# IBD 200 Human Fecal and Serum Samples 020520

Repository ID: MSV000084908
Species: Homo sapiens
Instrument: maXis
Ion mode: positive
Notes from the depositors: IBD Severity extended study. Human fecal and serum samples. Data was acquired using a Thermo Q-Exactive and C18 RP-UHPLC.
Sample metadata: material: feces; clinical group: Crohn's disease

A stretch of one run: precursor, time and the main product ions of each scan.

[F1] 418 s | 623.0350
393.969 / 12
413.977 / 10
415.974 / 8
455.988 / 10
475.992 / 13
477.990 / 26
540.006 / 73
541.008 / 8
558.019 / 24
623.032 / 100

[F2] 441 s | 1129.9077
341.284 / 10
359.296 / 100
360.302 / 24
361.301 / 9
735.586 / 6
753.594 / 6
754.609 / 7
851.087 / 5

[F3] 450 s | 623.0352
393.972 / 15
413.977 / 9
415.972 / 10
455.986 / 13
475.993 / 14
477.990 / 28
540.008 / 76
541.010 / 8
558.016 / 23
623.033 / 100

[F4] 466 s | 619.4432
351.959 / 6
393.970 / 16
413.979 / 7
415.973 / 10
455.989 / 13
475.993 / 18
477.989 / 39
540.006 / 100
558.018 / 28
619.440 / 11

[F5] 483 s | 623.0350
393.970 / 14
413.978 / 7
415.970 / 9
455.988 / 10
475.994 / 13
477.988 / 27
540.005 / 80
541.008 / 9
558.015 / 22
623.031 / 100

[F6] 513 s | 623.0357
393.971 / 22
413.979 / 11
415.976 / 13
455.988 / 17
475.993 / 14
477.990 / 35
540.005 / 88
541.011 / 10
558.017 / 31
623.031 / 100

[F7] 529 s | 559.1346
184.886 / 3
224.060 / 3
559.132 / 100

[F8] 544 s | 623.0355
331.953 / 7
393.968 / 12
415.973 / 9
455.990 / 14
475.991 / 10
477.989 / 30
540.005 / 77
541.010 / 9
558.015 / 23
623.032 / 100

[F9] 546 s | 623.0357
393.970 / 13
413.977 / 8
415.974 / 8
455.985 / 9
475.993 / 13
477.989 / 32
540.006 / 76
541.008 / 8
558.014 / 20
623.032 / 100

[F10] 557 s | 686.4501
136.008 / 11
683.416 / 11
686.445 / 100

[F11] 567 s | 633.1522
267.002 / 2
286.009 / 2
356.064 / 4
357.073 / 7
358.064 / 4
361.009 / 3
556.986 / 3
633.149 / 100

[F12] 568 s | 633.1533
73.050 / 1
208.035 / 1
283.043 / 2
284.811 / 1
287.009 / 3
299.061 / 2
355.069 / 1
357.066 / 4
358.067 / 2
633.151 / 100

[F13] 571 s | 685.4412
117.960 / 5
175.002 / 5
207.102 / 5
685.435 / 100

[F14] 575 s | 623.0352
393.970 / 15
413.977 / 9
415.972 / 8
455.988 / 14
475.997 / 15
477.988 / 32
540.005 / 91
541.008 / 9
558.016 / 24
623.032 / 100

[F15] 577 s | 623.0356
393.972 / 14
413.976 / 9
415.975 / 8
455.985 / 12
475.997 / 11
477.990 / 30
540.007 / 71
541.009 / 6
558.020 / 18
623.032 / 100

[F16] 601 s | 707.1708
123.041 / 6
209.077 / 5
223.063 / 6
292.000 / 5
355.067 / 5
361.026 / 5
369.784 / 5
703.540 / 6
707.168 / 100

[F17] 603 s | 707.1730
223.063 / 3
281.048 / 1
299.059 / 3
355.075 / 3
356.072 / 4
357.073 / 3
358.065 / 3
359.034 / 4
360.037 / 2
707.169 / 100

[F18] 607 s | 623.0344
393.971 / 14
413.976 / 11
415.968 / 11
455.987 / 11
475.992 / 20
477.989 / 36
540.006 / 95
541.009 / 12
558.016 / 25
623.033 / 100

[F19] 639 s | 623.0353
393.972 / 17
413.975 / 10
415.970 / 17
455.985 / 16
475.993 / 20
477.990 / 43
540.007 / 88
541.009 / 10
558.019 / 26
623.030 / 100

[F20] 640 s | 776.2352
223.062 / 49
281.052 / 20
299.061 / 37
355.069 / 100
356.071 / 24
359.030 / 23
371.102 / 49
373.097 / 15
429.088 / 28
445.123 / 16

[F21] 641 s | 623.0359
393.969 / 14
413.975 / 16
415.974 / 13
455.987 / 15
475.994 / 15
477.989 / 35
540.005 / 84
541.007 / 14
558.016 / 25
623.031 / 100

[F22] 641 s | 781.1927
223.065 / 6
299.059 / 6
300.062 / 5
355.074 / 10
356.067 / 10
357.064 / 6
360.026 / 4
373.102 / 5
431.082 / 5
781.189 / 100

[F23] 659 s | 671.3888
64.977 / 7
123.040 / 7
137.058 / 6
158.967 / 6
167.919 / 5
209.078 / 8
237.109 / 9
669.335 / 5
669.531 / 7
671.384 / 100

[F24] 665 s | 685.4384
80.948 / 10
157.126 / 5
165.087 / 5
216.922 / 7
353.161 / 11
685.434 / 100

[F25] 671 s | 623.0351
331.955 / 10
393.971 / 11
415.977 / 10
455.986 / 18
475.991 / 16
477.987 / 29
540.005 / 73
541.009 / 10
558.017 / 30
623.032 / 100

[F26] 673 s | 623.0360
393.972 / 15
415.971 / 9
455.991 / 18
457.981 / 10
475.995 / 20
477.989 / 27
540.005 / 85
541.010 / 12
558.017 / 28
623.031 / 100

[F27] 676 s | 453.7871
80.948 / 100
82.946 / 21
90.977 / 69
123.042 / 44
181.084 / 21
184.889 / 26
209.077 / 26
237.111 / 25
336.804 / 23
451.228 / 26

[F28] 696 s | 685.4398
80.947 / 4
158.961 / 6
162.904 / 5
216.920 / 4
218.922 / 9
226.952 / 17
563.650 / 4
683.433 / 4
685.434 / 100

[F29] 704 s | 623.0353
393.973 / 12
413.977 / 9
455.990 / 12
457.976 / 10
475.992 / 17
477.990 / 31
478.987 / 9
540.007 / 90
558.018 / 25
623.034 / 100

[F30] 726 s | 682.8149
64.979 / 46
216.923 / 61
218.925 / 39
226.952 / 100
235.128 / 45
291.119 / 35
344.866 / 41
566.992 / 35
679.293 / 38
679.417 / 48

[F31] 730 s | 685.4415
123.040 / 6
158.964 / 4
181.080 / 4
216.923 / 20
218.921 / 5
226.950 / 19
315.196 / 5
344.860 / 5
381.191 / 4
685.437 / 100

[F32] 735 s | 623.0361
351.959 / 9
393.968 / 25
415.966 / 18
455.989 / 18
475.992 / 18
477.990 / 37
540.006 / 98
541.010 / 13
558.014 / 37
623.030 / 100

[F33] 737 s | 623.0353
216.921 / 10
393.971 / 13
395.968 / 8
415.974 / 11
455.983 / 12
475.992 / 19
477.989 / 23
540.007 / 100
558.015 / 26
623.034 / 95

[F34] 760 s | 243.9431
66.036 / 6
83.060 / 4
107.062 / 10
124.087 / 100
133.973 / 5
145.967 / 4
148.087 / 20
165.113 / 9
171.069 / 3

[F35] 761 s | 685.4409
80.948 / 6
158.963 / 8
195.098 / 5
216.924 / 7
226.950 / 24
284.904 / 5
285.128 / 5
643.595 / 6
683.324 / 5
685.435 / 100

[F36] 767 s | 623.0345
90.977 / 11
216.923 / 14
226.957 / 13
393.966 / 16
413.976 / 14
475.993 / 18
477.991 / 39
540.003 / 78
558.012 / 27
623.031 / 100

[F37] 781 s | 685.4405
90.978 / 2
158.963 / 3
181.083 / 2
216.920 / 7
217.917 / 2
218.918 / 2
226.954 / 4
325.155 / 2
559.423 / 1
685.435 / 100

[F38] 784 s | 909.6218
124.087 / 66
216.924 / 11
226.952 / 22
247.165 / 100
248.169 / 17
294.940 / 17
362.932 / 10
430.909 / 10
472.912 / 6
581.120 / 8

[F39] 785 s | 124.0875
77.039 / 32
79.054 / 25
105.044 / 11
106.064 / 74
107.071 / 59
108.077 / 13
120.080 / 57
121.088 / 100
122.096 / 66
124.085 / 6

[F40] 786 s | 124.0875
77.038 / 48
78.037 / 9
79.054 / 50
80.055 / 19
105.045 / 16
106.065 / 100
107.071 / 35
120.080 / 20
121.088 / 77
122.095 / 45

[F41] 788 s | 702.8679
90.978 / 15
158.965 / 20
216.919 / 6
226.951 / 100
227.955 / 10
294.937 / 5
362.926 / 15
430.913 / 10

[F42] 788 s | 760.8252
158.963 / 11
200.951 / 14
216.923 / 44
218.919 / 12
226.950 / 100
352.896 / 30
354.895 / 10
362.927 / 18
420.883 / 28
422.882 / 12

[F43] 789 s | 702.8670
158.963 / 15
226.951 / 100
227.950 / 7
294.934 / 6
362.926 / 21
430.915 / 13

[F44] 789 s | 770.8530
90.976 / 6
158.965 / 11
200.951 / 3
226.952 / 100
227.954 / 7
294.937 / 13
362.925 / 37
363.927 / 5
430.915 / 25
498.902 / 5

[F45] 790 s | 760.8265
158.962 / 16
216.923 / 40
226.949 / 100
336.927 / 11
352.896 / 48
354.894 / 16
362.926 / 32
420.883 / 20
422.887 / 16
430.913 / 10

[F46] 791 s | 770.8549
90.976 / 5
158.963 / 7
200.951 / 4
226.951 / 100
294.942 / 8
362.926 / 48
363.932 / 5
430.916 / 31
498.903 / 6
566.891 / 4

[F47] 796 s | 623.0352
393.970 / 12
413.970 / 5
415.971 / 7
455.987 / 10
475.992 / 16
477.991 / 27
540.006 / 67
541.008 / 7
558.016 / 19
623.030 / 100

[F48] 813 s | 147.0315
60.987 / 10
62.930 / 31
62.984 / 14
64.928 / 29
64.977 / 13
67.936 / 100
71.930 / 13
72.938 / 23
80.992 / 14
99.003 / 13

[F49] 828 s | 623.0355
393.970 / 12
413.977 / 8
415.973 / 8
455.986 / 12
475.993 / 12
477.990 / 25
540.005 / 72
541.005 / 8
558.016 / 22
623.032 / 100
